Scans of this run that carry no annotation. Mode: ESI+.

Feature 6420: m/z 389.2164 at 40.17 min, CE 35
+++ (over 50%): [209.1321]
++ (10 to 50%): [191.0774, 226.9137]
+ (up to 10%): [121.0004, 149.0710, 163.1076, 173.0865]

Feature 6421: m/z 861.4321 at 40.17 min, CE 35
+++ (over 50%): [843.4995]
++ (10 to 50%): [417.2827, 625.0562, 640.5131, 685.2847, 696.2662, 698.8931, 711.4828, 729.6642, 739.5870, 787.0992, 796.5680, 817.2804, 837.9982]

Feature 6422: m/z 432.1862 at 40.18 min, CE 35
+++ (over 50%): [361.0429, 378.9358]
++ (10 to 50%): [149.0339, 248.8985, 284.0745, 367.1980, 378.2049, 413.2632, 414.1669]
+ (up to 10%): [183.1105, 343.0543, 367.8846, 415.1328, 422.8446]

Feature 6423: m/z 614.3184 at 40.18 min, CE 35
+++ (over 50%): [596.3007]
++ (10 to 50%): [366.3793, 431.9568, 438.5115, 452.0895, 491.4197, 497.3654, 553.5718, 570.3616, 578.4868, 583.4051, 595.5880, 603.7545, 606.5452]

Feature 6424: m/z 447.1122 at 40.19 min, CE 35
+++ (over 50%): [209.0340, 241.0193, 415.0143, 429.2217]
++ (10 to 50%): [181.0977, 198.9733, 265.1137, 299.2779, 307.1627, 397.1246, 401.1753, 402.1169, 403.1610, 428.2523]

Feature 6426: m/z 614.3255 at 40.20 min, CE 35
+++ (over 50%): [596.3602]
++ (10 to 50%): [366.4216, 416.0580, 432.6546, 437.3375, 438.2449, 449.2404, 452.3824, 512.4151, 532.5722, 546.6733, 570.4385, 582.8489, 595.5153]

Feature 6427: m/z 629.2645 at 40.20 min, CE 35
+++ (over 50%): [435.0339, 452.9648, 611.2960, 612.1586]
++ (10 to 50%): [417.3886, 454.2166, 483.1498, 484.1047, 552.8704, 583.6722, 585.3161, 586.4858, 594.3058, 595.2950]

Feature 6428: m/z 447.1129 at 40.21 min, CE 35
+++ (over 50%): [209.0225, 241.1124, 415.1092, 429.3156]
++ (10 to 50%): [199.0179, 233.1177, 265.0208, 266.9656, 370.2342, 397.1455, 401.0371, 403.3033, 411.1681, 428.3174]

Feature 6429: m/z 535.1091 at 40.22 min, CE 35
+++ (over 50%): [287.0828]
++ (10 to 50%): [405.1880, 449.0914]
+ (up to 10%): [517.2260]

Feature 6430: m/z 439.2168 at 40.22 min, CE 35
+++ (over 50%): [421.1788]
++ (10 to 50%): [191.1146, 195.1610, 259.2197, 289.1606, 335.1895, 389.2475, 392.6617, 393.2993, 403.2493, 420.3940, 422.2484, 429.7779, 430.7481]

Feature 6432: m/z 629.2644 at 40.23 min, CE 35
+++ (over 50%): [453.0095]
++ (10 to 50%): [417.4716, 435.1592, 435.9692, 446.8734, 454.0565, 465.0315, 468.3091, 482.9982, 586.3334, 593.0507, 611.3237, 612.2564, 613.4868]

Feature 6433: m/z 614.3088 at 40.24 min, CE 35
+++ (over 50%): [596.2840]
++ (10 to 50%): [431.3146, 437.2072, 452.4153, 532.9625, 553.3004]
+ (up to 10%): [330.3577, 333.1913, 366.2387, 471.2030, 481.5110, 552.5588, 554.9456, 576.2408]

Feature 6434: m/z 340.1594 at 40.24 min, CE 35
+++ (over 50%): [304.8682]
++ (10 to 50%): [230.9742, 249.0930, 286.9394, 322.0524]
+ (up to 10%): [266.2454, 284.1374, 294.2798, 296.2755, 312.3447, 323.1907]

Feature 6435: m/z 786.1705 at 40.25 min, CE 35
+++ (over 50%): [536.2316, 537.1876]
++ (10 to 50%): [287.1126, 288.0845, 289.0645, 535.2891, 538.1876, 768.3582]
+ (up to 10%): [290.0594, 330.2517, 518.2030, 519.1511, 579.3599, 767.3442]

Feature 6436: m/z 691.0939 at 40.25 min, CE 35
+++ (over 50%): [672.1979, 673.3957]
++ (10 to 50%): [428.3639, 446.5262, 503.0872, 514.1284, 523.3680, 559.9803, 617.2318, 641.5281, 646.3232, 652.2281, 659.4532, 663.3697]

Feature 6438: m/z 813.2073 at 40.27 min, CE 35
+++ (over 50%): [271.0555, 433.1359, 681.1874]
++ (10 to 50%): [272.0716, 434.1515, 519.2097, 682.2079, 727.1729]
+ (up to 10%): [565.2173, 595.1362, 637.1172, 651.2180, 663.3132, 795.2884]

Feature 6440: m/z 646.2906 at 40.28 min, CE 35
+++ (over 50%): [628.4618]
++ (10 to 50%): [465.5604, 610.1120, 616.2673]
+ (up to 10%): [466.3898, 483.4990, 484.3935, 549.4517, 570.3112, 574.1880, 599.6667, 611.0996, 622.2393, 627.0872]

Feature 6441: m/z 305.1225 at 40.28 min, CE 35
+++ (over 50%): [203.0598, 287.2200]
++ (10 to 50%): [126.9065, 230.9322, 244.0229, 245.0864, 259.2681, 269.2183, 277.2245, 286.3030, 296.1224]
+ (up to 10%): [217.1009, 251.2597, 261.2533]

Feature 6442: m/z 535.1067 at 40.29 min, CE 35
+++ (over 50%): [287.1762]
++ (10 to 50%): [449.1620]
+ (up to 10%): [405.2172, 517.2522]

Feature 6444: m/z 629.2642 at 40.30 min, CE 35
+++ (over 50%): [435.2491, 452.9895, 482.8932]
++ (10 to 50%): [288.9737, 306.9764, 417.3054, 434.4672, 465.0697, 496.5332, 592.8421, 610.2066, 611.1409]
+ (up to 10%): [447.2302, 585.3962]

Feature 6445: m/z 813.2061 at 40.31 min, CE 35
+++ (over 50%): [271.0821, 433.1663, 681.2048]
++ (10 to 50%): [434.1957, 595.2047, 682.1719, 727.1474]
+ (up to 10%): [272.0869, 519.1615, 565.1789, 637.1769, 651.2214]

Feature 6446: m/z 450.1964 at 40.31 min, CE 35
+++ (over 50%): [162.9921, 181.0011, 270.9268, 300.7334, 431.1956, 432.2221]
++ (10 to 50%): [138.9749, 205.0744, 217.0954, 235.1338, 252.9473, 258.9720, 295.1982, 432.8716]

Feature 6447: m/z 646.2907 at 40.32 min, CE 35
+++ (over 50%): [628.3360]
++ (10 to 50%): [616.3596, 627.3364]
+ (up to 10%): [325.3035, 465.4311, 466.3954, 483.6655, 484.3208, 554.1404, 574.8469, 585.1360, 600.0021, 610.8515, 620.6795]

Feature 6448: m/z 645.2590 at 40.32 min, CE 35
+++ (over 50%): [464.2972, 482.3153, 626.3896, 627.3821]
++ (10 to 50%): [416.1497, 446.2140, 483.2515, 515.9988, 537.3796, 558.7149, 559.3808, 585.4153, 600.7832, 606.3743]

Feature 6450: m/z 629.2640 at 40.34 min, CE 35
+++ (over 50%): [435.1915, 453.1821, 482.9025]
++ (10 to 50%): [288.9939, 305.0539, 306.9367, 417.3807, 447.1927, 464.9963, 466.4495, 585.2097, 592.9852, 610.4772, 611.2159]

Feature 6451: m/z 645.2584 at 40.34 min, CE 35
+++ (over 50%): [482.3253, 626.4516, 627.4242]
++ (10 to 50%): [464.1969, 465.2012, 483.3247, 559.3141, 582.2687, 585.1071, 600.3957, 601.3271, 608.5481, 609.6292, 623.1755]

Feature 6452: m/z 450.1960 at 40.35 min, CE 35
+++ (over 50%): [163.0246, 180.9937, 270.9515, 300.9505]
++ (10 to 50%): [138.9585, 205.0869, 217.0951, 235.0861, 247.1193, 252.9156, 259.0414, 295.1091, 300.0983, 431.1575]

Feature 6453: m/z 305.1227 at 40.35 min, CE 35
+++ (over 50%): [202.9706, 230.9612, 287.1821]
++ (10 to 50%): [126.8591, 220.9569, 269.1650]
+ (up to 10%): [142.9810, 201.0530, 251.1657, 258.2464, 259.1566, 263.1813, 277.0793, 296.2147]

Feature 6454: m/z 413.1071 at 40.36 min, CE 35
+++ (over 50%): [395.2755]
++ (10 to 50%): [377.2000]
+ (up to 10%): [204.9407, 376.3034]

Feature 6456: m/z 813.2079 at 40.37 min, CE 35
+++ (over 50%): [271.1546, 433.1191, 681.2385]
++ (10 to 50%): [519.1334, 565.2308, 595.1124, 727.1882]
+ (up to 10%): [317.2052, 637.2397, 651.3176, 795.2674]

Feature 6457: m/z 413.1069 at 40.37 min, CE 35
+++ (over 50%): [395.0057]
+ (up to 10%): [377.0939]

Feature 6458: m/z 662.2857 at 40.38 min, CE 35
+++ (over 50%): [618.4546, 643.7650]
++ (10 to 50%): [324.0414, 328.2152, 437.1554, 484.2612, 499.1999, 500.7054, 529.2827, 577.5712, 616.9257, 617.6431, 631.4592, 644.5792]

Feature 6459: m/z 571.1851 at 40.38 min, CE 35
+++ (over 50%): [528.2037]
++ (10 to 50%): [247.2188, 409.1344, 449.2924, 450.2778, 527.2465, 534.6710, 552.2124, 553.3743, 562.1107]
+ (up to 10%): [395.3373, 525.2905, 529.0994, 561.2480]

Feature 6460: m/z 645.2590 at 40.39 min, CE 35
+++ (over 50%): [627.6866, 628.4080]
++ (10 to 50%): [293.3491, 307.8541, 442.2011, 465.3657, 466.4331, 484.3804, 552.3897, 583.9387, 584.9214, 602.3577, 616.3821, 632.7022]

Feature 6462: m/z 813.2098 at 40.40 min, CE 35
+++ (over 50%): [271.1046, 433.1115, 565.2454, 681.1743]
++ (10 to 50%): [317.0835, 519.1707, 595.2487, 727.2347]
+ (up to 10%): [637.3256, 651.2349, 795.1435]

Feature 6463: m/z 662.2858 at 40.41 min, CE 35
+++ (over 50%): [482.3669, 601.3298, 616.0676, 617.4786, 644.2155]
++ (10 to 50%): [281.1234, 417.4203, 500.3950, 555.7427, 583.2888, 608.4513, 619.0015, 630.3752, 643.5994]

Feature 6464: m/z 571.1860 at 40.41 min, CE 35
+++ (over 50%): [449.2258, 450.3925, 527.6659, 528.4561, 552.1763, 553.2353]
++ (10 to 50%): [247.1680, 375.1079, 431.1970, 520.4434, 521.2718, 523.9300, 532.7741, 561.3959]

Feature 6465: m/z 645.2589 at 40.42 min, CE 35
+++ (over 50%): [628.3602]
++ (10 to 50%): [483.4924, 484.3469, 560.3393, 590.7481, 602.4494, 616.6277, 623.0512, 627.3573]
+ (up to 10%): [466.2526, 571.5803, 610.7582, 613.6223, 629.3550]

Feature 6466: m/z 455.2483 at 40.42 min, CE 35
+++ (over 50%): [323.1448, 437.2004]
++ (10 to 50%): [293.1863, 411.3532, 436.4288, 445.6765]
+ (up to 10%): [143.0945, 287.1425, 289.2450, 295.1086, 304.2155, 366.3890, 419.0406, 446.4289]

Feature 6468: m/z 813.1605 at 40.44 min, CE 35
+++ (over 50%): [271.0714, 433.2229, 565.1389, 681.1870]
++ (10 to 50%): [317.0791, 519.2043, 595.0854, 727.2726]
+ (up to 10%): [359.1949, 547.2213, 607.1791, 637.3651, 651.1028, 795.1315]

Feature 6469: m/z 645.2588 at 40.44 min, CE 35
+++ (over 50%): [627.3975, 628.3682]
++ (10 to 50%): [391.2401, 482.3702, 484.3719, 561.4801, 579.6286, 584.8306, 616.4747, 636.6890]
+ (up to 10%): [378.2887, 470.2574, 574.3516, 602.6033]

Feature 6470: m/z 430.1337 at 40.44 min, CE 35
+++ (over 50%): [395.1163, 412.8788]
++ (10 to 50%): [377.0699]
+ (up to 10%): [359.0204]

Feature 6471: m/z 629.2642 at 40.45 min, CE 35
+++ (over 50%): [612.3500, 613.3064]
++ (10 to 50%): [453.5405, 454.3157, 455.1511, 468.4247, 469.5574, 594.3752, 595.2746]
+ (up to 10%): [428.4728, 584.3411, 604.5790, 614.5295, 619.1766]

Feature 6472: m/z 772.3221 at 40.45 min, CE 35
+++ (over 50%): [754.2802]
++ (10 to 50%): [271.1867, 272.0789, 433.3656, 496.3310, 640.4025, 684.2300, 743.0395, 748.1116]
+ (up to 10%): [302.1759, 574.1309, 610.3060, 707.9164, 736.5237]

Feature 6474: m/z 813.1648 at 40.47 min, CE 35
+++ (over 50%): [433.1358, 565.1144, 681.2565]
++ (10 to 50%): [271.0626, 317.1281]
+ (up to 10%): [359.2237, 519.0980, 547.1666, 595.2076, 607.0776, 637.2158, 651.1879, 727.2245, 795.2228]

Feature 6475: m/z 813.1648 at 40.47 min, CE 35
+++ (over 50%): [433.1784, 565.1752, 681.2236]
++ (10 to 50%): [271.1254, 317.1444]
+ (up to 10%): [359.1368, 434.1844, 519.1844, 547.1906, 595.1964, 607.1318, 682.2072, 727.1789, 795.2126]

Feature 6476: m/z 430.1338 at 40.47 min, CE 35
+++ (over 50%): [395.0064, 412.7791]
++ (10 to 50%): [377.1288]

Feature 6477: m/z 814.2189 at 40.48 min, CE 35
+++ (over 50%): [271.1053, 433.1378, 565.1684, 681.1737]
++ (10 to 50%): [317.1119, 682.1655, 727.1607]
+ (up to 10%): [434.2634, 519.1917, 547.1849, 595.1917, 637.2037, 651.2478, 795.1619]

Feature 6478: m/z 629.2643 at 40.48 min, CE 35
+++ (over 50%): [468.4078, 613.3177]
++ (10 to 50%): [436.0650, 448.2899, 453.9677, 455.1096, 469.5411, 483.7659, 587.3822, 594.3210, 595.4160, 601.3672, 612.2589, 614.4394]

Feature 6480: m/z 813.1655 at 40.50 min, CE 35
+++ (over 50%): [565.1645]
++ (10 to 50%): [271.1085, 317.1961, 433.1445, 681.1699]
+ (up to 10%): [359.2485, 434.2307, 547.1917, 607.1385, 682.2133, 727.1263, 795.1406]

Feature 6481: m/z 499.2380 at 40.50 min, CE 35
+++ (over 50%): [331.2520, 481.3698]
++ (10 to 50%): [313.2118, 332.3083, 379.2774, 412.3513, 463.3698, 480.2951, 484.4129]
+ (up to 10%): [213.0252, 283.1622, 394.2257, 417.5135, 455.4298]

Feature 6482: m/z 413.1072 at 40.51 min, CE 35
+++ (over 50%): [396.2691]
++ (10 to 50%): [207.0695, 252.1873, 333.3224, 342.2585, 360.2076, 368.6956, 369.3392, 377.0006, 378.2371, 395.1739, 404.9544]
+ (up to 10%): [165.1495, 301.3469]

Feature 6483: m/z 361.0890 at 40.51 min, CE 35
+++ (over 50%): [192.0561, 317.1701, 342.3432, 343.2349]
++ (10 to 50%): [228.9772, 281.2622, 297.2146, 301.2496, 314.0834, 315.2668, 324.2869, 331.1812, 352.3222]
+ (up to 10%): [193.1335]

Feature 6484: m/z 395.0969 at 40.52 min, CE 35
+++ (over 50%): [146.9296, 377.0591]
++ (10 to 50%): [189.0663, 213.0969, 231.1137, 255.0384, 273.1185]
+ (up to 10%): [126.9023, 164.9920, 171.0467, 183.0769, 187.0558, 341.1337, 359.1819]

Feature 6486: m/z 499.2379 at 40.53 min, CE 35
+++ (over 50%): [331.2656, 332.2665, 412.3177, 481.3102]
++ (10 to 50%): [160.8966, 214.9546, 283.1306, 313.2682, 320.8770, 345.1224, 366.3766, 453.2000, 454.5147]
+ (up to 10%): [292.7958]

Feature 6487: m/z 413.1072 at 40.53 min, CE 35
+++ (over 50%): [395.2643, 396.2333]
++ (10 to 50%): [207.2063, 291.2025, 360.2474, 368.8656, 378.1458, 402.6579, 404.8828]
+ (up to 10%): [251.1187, 252.1307, 253.1881, 327.7713, 398.2385]

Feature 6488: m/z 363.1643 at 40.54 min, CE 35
+++ (over 50%): [345.0925]
++ (10 to 50%): [183.0048]
+ (up to 10%): [201.1241, 325.4006, 327.2869]

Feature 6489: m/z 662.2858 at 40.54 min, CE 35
+++ (over 50%): [561.1104, 619.4680, 631.3221, 645.3578]
++ (10 to 50%): [417.3461, 487.2906, 501.2444, 549.1263, 556.8477, 598.2614, 600.4746, 617.5132, 618.7780, 627.5126]

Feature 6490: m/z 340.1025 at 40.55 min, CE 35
+++ (over 50%): [207.0686, 305.0551]
++ (10 to 50%): [230.9517, 249.0742, 287.0922]
+ (up to 10%): [105.0125, 126.9879]

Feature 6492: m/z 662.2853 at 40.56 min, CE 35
+++ (over 50%): [619.3118, 645.2610]
++ (10 to 50%): [482.7143, 495.0853, 501.2340, 542.3697, 555.3950, 598.6687, 631.4252]
+ (up to 10%): [243.2792, 485.5189, 608.9652, 627.2794, 633.2626]

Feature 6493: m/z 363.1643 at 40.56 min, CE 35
+++ (over 50%): [345.1751]
++ (10 to 50%): [182.9571, 201.0350]
+ (up to 10%): [137.0252, 165.0549, 217.1852, 230.8530, 319.3063, 327.1449, 335.1559, 354.3565]

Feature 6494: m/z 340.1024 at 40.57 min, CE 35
+++ (over 50%): [207.0409, 304.8688]
++ (10 to 50%): [230.9604, 287.1073]
+ (up to 10%): [104.9258, 126.9823, 249.1345]

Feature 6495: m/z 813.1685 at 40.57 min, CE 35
+++ (over 50%): [566.1762]
++ (10 to 50%): [271.1001, 272.1467, 287.2207, 317.1295, 318.2152, 433.1672, 434.2411, 565.1430, 567.2089, 682.2425]
+ (up to 10%): [681.3719, 683.2787, 796.1530]

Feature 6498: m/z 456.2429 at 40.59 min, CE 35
+++ (over 50%): [145.0233]
++ (10 to 50%): [276.7339, 411.2352, 437.2895, 438.4258]
+ (up to 10%): [275.7449, 412.2657, 446.4893]

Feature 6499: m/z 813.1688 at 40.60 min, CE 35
+++ (over 50%): [566.1946]
++ (10 to 50%): [271.1229, 287.1680, 317.1027, 318.2173, 433.1104, 434.2141, 565.2076, 567.3026, 682.2012, 796.2023]
+ (up to 10%): [272.1955, 548.2207, 681.4774]

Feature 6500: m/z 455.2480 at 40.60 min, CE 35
+++ (over 50%): [411.2216, 437.1928]
++ (10 to 50%): [206.8913, 293.2216, 322.9663, 389.0793, 419.2926, 436.3938, 446.3950]
+ (up to 10%): [290.2391, 292.2043, 369.2557, 410.2298, 418.2567]

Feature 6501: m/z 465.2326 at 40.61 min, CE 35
+++ (over 50%): [303.1005, 447.2263]
++ (10 to 50%): [171.0019, 429.1693, 446.2842, 448.2178]
+ (up to 10%): [318.9654, 333.0807, 345.2098, 378.6801, 384.2606, 404.3252, 406.3831, 428.0783]

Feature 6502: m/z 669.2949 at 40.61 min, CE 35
+++ (over 50%): [493.4814]
++ (10 to 50%): [492.8408, 583.1155, 651.1845]
+ (up to 10%): [595.0358, 604.5225, 624.6057]

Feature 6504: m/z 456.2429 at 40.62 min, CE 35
+++ (over 50%): [145.0101]
++ (10 to 50%): [306.8069, 411.3014, 437.1145, 438.0461, 438.8071]
+ (up to 10%): [305.3576, 306.1392, 412.3738]

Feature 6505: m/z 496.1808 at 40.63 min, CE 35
+++ (over 50%): [288.1352, 452.2236]
++ (10 to 50%): [252.2016, 270.2584, 332.1696]
+ (up to 10%): [234.0826, 314.1569, 478.1542]

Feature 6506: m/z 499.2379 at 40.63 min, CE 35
+++ (over 50%): [252.1430, 438.2843, 456.3554, 482.3384]
++ (10 to 50%): [288.1766, 413.3321, 440.4362, 455.6541, 491.2572]
+ (up to 10%): [235.1612, 337.8213, 414.3966, 439.1358, 483.3168]

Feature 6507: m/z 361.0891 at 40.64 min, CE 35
+++ (over 50%): [317.0662, 342.1834, 343.1680]
++ (10 to 50%): [163.0138, 192.1302, 274.9664, 300.0484, 301.3472, 315.0910, 324.2881, 329.1830, 330.1489, 331.2359, 351.3396]

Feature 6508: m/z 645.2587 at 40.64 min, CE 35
+++ (over 50%): [603.2988, 628.3586, 629.3727]
++ (10 to 50%): [286.1422, 288.2261, 471.3259, 585.2019, 598.3349, 599.5193, 616.2774, 617.3179]
+ (up to 10%): [223.1513, 289.1381, 615.6020]

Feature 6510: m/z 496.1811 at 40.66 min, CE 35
+++ (over 50%): [288.1590, 452.1942]
++ (10 to 50%): [252.1235, 270.1163, 332.1472]
+ (up to 10%): [234.0730, 314.1938]

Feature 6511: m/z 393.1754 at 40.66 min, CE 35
+++ (over 50%): [318.9179, 347.1578, 375.0866]
++ (10 to 50%): [149.0703, 230.9745, 248.9925, 272.9967, 287.0789, 301.0274, 305.2012, 346.4148, 349.1265, 357.0610, 361.1511]

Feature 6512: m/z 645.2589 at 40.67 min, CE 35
+++ (over 50%): [603.4112, 616.3913, 628.4143, 629.3882]
++ (10 to 50%): [268.2083, 270.2005, 286.2482, 288.1151, 466.1617, 471.3245, 598.2983, 617.4582]
+ (up to 10%): [555.0454, 615.4645]

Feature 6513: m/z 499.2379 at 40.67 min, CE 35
+++ (over 50%): [252.1175, 438.3529, 456.2740, 482.3188]
++ (10 to 50%): [235.2424, 413.2557, 440.3739]
+ (up to 10%): [307.9623, 314.3156, 338.1946, 340.0654, 342.2830, 435.8234, 439.6759]

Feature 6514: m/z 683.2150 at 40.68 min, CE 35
+++ (over 50%): [595.2565, 664.5547, 665.5804]
++ (10 to 50%): [492.1415, 507.2960, 519.9621, 522.4351, 543.3764, 553.4153, 570.3293, 610.8657, 623.4900, 638.4802, 646.1401]

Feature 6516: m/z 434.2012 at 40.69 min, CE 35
+++ (over 50%): [254.8302, 258.9015, 284.9054, 294.9601]
++ (10 to 50%): [132.9859, 189.0324, 201.0771, 219.0958, 241.0146, 258.0998, 302.1009, 416.2330]
+ (up to 10%): [207.0491, 294.2887]

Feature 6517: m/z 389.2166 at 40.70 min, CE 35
+++ (over 50%): [209.0258, 227.0578]
++ (10 to 50%): [149.0789, 191.1492, 322.9772, 345.1755, 352.1306, 371.2081]
+ (up to 10%): [173.2263, 228.1828, 329.0665, 353.2148, 379.9977]

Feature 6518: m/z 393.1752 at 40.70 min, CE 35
+++ (over 50%): [319.0002, 346.9946, 375.2654]
++ (10 to 50%): [149.0460, 231.0406, 249.0107, 272.9723, 301.0829, 305.1659, 321.3438, 349.2700, 357.1089]
+ (up to 10%): [348.0816, 384.1517]

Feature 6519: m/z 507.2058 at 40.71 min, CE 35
+++ (over 50%): [489.3599]
++ (10 to 50%): [325.2835, 345.2116, 355.1268, 356.2745, 364.0011, 372.9619, 373.9022, 375.2781, 377.3866, 462.9726, 471.2313, 477.2748, 488.3727]

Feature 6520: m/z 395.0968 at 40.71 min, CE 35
+++ (over 50%): [146.9413, 377.2173]
++ (10 to 50%): [189.0426, 213.0195, 231.0052, 255.1469, 273.0329, 376.4327]
+ (up to 10%): [126.9222, 182.9183, 187.0740, 237.0284, 291.1166, 359.0320]

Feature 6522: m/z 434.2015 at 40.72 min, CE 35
+++ (over 50%): [254.9727, 258.8376, 285.0150, 295.1030]
++ (10 to 50%): [133.0013, 189.1136, 201.1519, 207.0526, 219.0782, 240.9531, 258.2045, 302.2434]
+ (up to 10%): [150.0600, 254.2266]

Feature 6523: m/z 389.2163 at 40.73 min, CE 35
+++ (over 50%): [227.0583]
++ (10 to 50%): [149.0651, 191.1461, 209.0294, 323.1559, 352.1546, 371.1626]
+ (up to 10%): [228.0791, 280.0101, 286.0829, 328.2005, 343.1036, 345.2337, 357.1688]

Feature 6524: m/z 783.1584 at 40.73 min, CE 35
+++ (over 50%): [287.1404, 535.2105]
++ (10 to 50%): [329.1525, 517.3281, 764.3773, 765.3361]
+ (up to 10%): [449.2087, 566.1187, 588.4984, 599.1483, 620.3580, 625.4163, 750.4262]

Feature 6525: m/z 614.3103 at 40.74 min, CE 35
+++ (over 50%): [578.1928, 596.2090]
++ (10 to 50%): [399.2438, 434.3754, 452.1981, 482.3981, 539.4507, 547.8624, 554.3858, 560.0040, 582.7484, 595.2886, 596.8619, 606.1508]

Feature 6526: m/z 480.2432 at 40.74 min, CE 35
+++ (over 50%): [301.2290, 462.3669]
++ (10 to 50%): [169.0358, 317.2084, 318.2262, 320.8503, 330.8426, 347.0761, 348.3232, 444.1059, 461.2831, 471.7139]
+ (up to 10%): [150.8802, 435.1054]

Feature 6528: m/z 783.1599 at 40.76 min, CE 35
+++ (over 50%): [287.2159, 535.1755]
++ (10 to 50%): [329.1091, 764.2577, 765.4069]
+ (up to 10%): [395.1906, 517.3846, 568.5635, 578.0253, 606.2555, 621.2835, 697.3605, 739.4442, 747.2348]

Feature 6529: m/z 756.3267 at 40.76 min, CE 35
+++ (over 50%): [738.3603]
++ (10 to 50%): [594.3273, 599.6267, 711.8566, 720.2872, 742.4755]
+ (up to 10%): [447.3081, 470.0228, 526.4260, 590.4971, 658.4406, 676.1888, 707.3329, 712.5261]

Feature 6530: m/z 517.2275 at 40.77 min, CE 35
+++ (over 50%): [385.1577]
++ (10 to 50%): [499.2841]
+ (up to 10%): [223.0676, 355.1729, 498.1965]

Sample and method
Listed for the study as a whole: Petroselinum crispum, blank sample
Acquired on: LTQ-FT (Thermo Fisher Scientific)
Sample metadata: tissue: shoot; cultivar: Paramount; treatment: cultivation shelf grown; organism: Petroselinum crispum
Dataset: LC-MS analysis of parsley
